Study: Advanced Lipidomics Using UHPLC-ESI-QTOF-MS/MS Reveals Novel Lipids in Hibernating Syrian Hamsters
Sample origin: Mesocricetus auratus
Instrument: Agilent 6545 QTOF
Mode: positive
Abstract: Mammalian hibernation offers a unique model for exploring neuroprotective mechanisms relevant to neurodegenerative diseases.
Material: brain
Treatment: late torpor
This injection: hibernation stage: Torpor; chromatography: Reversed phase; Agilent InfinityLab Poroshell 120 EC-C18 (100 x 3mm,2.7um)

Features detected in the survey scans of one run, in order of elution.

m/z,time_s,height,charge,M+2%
654.396,137,1.4e3,-,-
443.347,137,1.2e3,-,-
489.369,137,1.2e3,-,-
684.406,137,1.1e3,-,-
272.258,137,8.6e2,-,-
419.302,137,7.5e2,-,-
333.333,137,7.3e2,-,-
718.427,138,2.1e3,1,-
478.293,138,1.1e3,-,-
503.380,138,9.6e2,-,-
469.392,138,8.6e2,-,-
401.291,139,6.0e3,1,-
447.344,139,2.6e3,1,-
668.377,139,2.3e3,1,-
389.291,139,1.8e3,-,-
519.414,139,1.7e3,-,-
496.420,139,1.7e3,-,-
493.293,139,1.3e3,-,-
352.296,139,1.2e3,-,-
458.383,139,1.1e3,-,-
425.336,139,7.4e2,-,-
455.299,140,4.7e3,1,-
414.321,140,2.3e3,-,-
610.335,140,1.3e3,-,-
471.273,140,1.0e3,-,-
690.359,140,7.4e2,-,-
680.448,141,5.0e3,1,-
374.326,141,2.9e3,1,-
692.447,141,2.8e3,1,-
610.371,141,2.3e3,-,-
437.303,141,2.0e3,1,-
332.329,141,1.9e3,-,-
508.339,141,1.7e3,1,-
423.273,141,1.5e3,-,-
662.367,141,1.4e3,-,-
540.329,141,1.3e3,-,-
706.393,141,9.2e2,-,-
624.386,142,4.4e3,1,-
692.413,142,4.0e3,1,-
678.398,142,3.9e3,1,-
748.439,142,1.2e3,1,-
924.014,142,1.2e3,-,-
722.423,142,1.1e3,1,-
344.313,142,9.7e2,-,-
706.462,142,9.6e2,-,-
842.432,142,7.8e2,-,-
919.535,142,7.5e2,-,-
782.445,142,7.5e2,-,-
874.471,142,7.3e2,-,-
426.369,143,4.0e3,1,-
417.286,143,3.3e3,1,-
564.330,143,2.9e3,-,-
483.320,143,2.5e3,-,-
736.439,143,1.6e3,1,-
407.256,143,1.6e3,-,-
676.382,143,1.6e3,1,-
558.423,143,1.2e3,-,-
750.453,143,9.6e2,-,-
439.267,143,9.4e2,-,-
390.298,143,9.4e2,-,-
157.975,143,8.9e2,-,-
737.388,143,8.4e2,-,-
475.339,144,5.2e3,1,-
578.345,144,4.0e3,1,-
397.309,144,1.8e3,-,-
600.325,144,1.6e3,-,-
459.378,144,1.5e3,-,-
254.138,144,1.2e3,-,-
419.352,144,8.3e2,-,-
332.319,145,5.0e3,1,-
155.975,145,3.0e3,-,-
698.423,145,2.4e3,1,37
716.445,145,1.1e3,-,-
752.435,145,1.0e3,-,-
734.427,145,9.5e2,-,-
724.439,145,8.4e2,-,-
640.380,145,7.9e2,-,-
367.335,145,7.9e2,-,-
732.444,146,5.1e3,1,21
712.439,146,4.6e3,1,-
636.388,146,3.5e3,1,-
636.352,146,3.2e3,1,-
622.372,146,2.3e3,1,-
696.410,146,1.2e3,-,-
568.325,146,9.7e2,-,-
740.400,146,9.1e2,-,-
155.003,146,8.7e2,-,-
582.342,146,7.7e2,-,-
140.126,146,7.5e2,-,-
140.002,146,7.4e2,-,-
710.423,147,2.1e3,1,-
517.397,147,1.6e3,-,-
452.277,147,1.5e3,-,-
674.401,147,1.5e3,1,-
114.948,147,1.0e3,-,-
720.409,147,8.3e2,-,-
694.428,148,3.7e3,1,-
680.413,148,3.7e3,1,-
475.388,148,1.0e3,-,-
664.384,148,9.9e2,-,-
